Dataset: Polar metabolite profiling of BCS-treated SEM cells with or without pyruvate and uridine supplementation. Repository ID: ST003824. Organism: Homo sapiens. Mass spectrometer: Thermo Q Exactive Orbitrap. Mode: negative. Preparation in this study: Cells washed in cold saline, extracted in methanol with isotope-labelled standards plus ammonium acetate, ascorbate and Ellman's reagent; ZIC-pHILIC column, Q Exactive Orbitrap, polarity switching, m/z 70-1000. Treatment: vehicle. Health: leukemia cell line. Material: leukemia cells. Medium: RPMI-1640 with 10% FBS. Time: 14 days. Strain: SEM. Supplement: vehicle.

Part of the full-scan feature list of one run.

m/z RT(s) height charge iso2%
285.218 131 1.7e5 - -
289.932 131 1.0e5 - -
465.144 131 6.3e4 - -
182.038 132 5.4e5 - -
175.025 132 4.7e5 - -
199.993 132 2.4e5 - -
264.159 132 1.8e5 1 -
187.097 132 1.7e5 - -
184.035 132 1.6e5 - -
225.149 132 1.6e5 - -
438.991 132 1.6e5 1 10
517.988 132 1.4e5 1 42
243.174 132 1.4e5 - -
349.992 132 1.2e5 - -
154.006 132 1.1e5 - -
241.192 132 8.5e4 - -
187.007 132 8.1e4 - -
213.077 132 7.9e4 - -
198.954 132 5.9e4 - -
199.984 132 5.8e4 - -
321.001 133 1.2e5 - -
185.118 133 2.4e5 - -
184.017 133 1.8e5 - -
297.895 133 1.4e5 - -
145.123 133 9.3e4 - -
103.040 133 7.4e4 - -
197.118 133 7.1e4 - -
112.988 133 6.9e4 - -
145.014 133 6.2e4 - -
201.150 133 6.0e4 - -
261.946 133 5.9e4 - -
448.307 134 6.6e5 1 6
295.898 134 4.8e5 - -
366.063 134 2.3e5 1 -
312.055 135 6.1e5 1 5
413.063 135 3.9e5 1 11
268.064 135 2.3e5 1 -
322.073 135 2.3e5 1 -
536.043 135 1.6e5 - -
178.982 135 1.5e5 - -
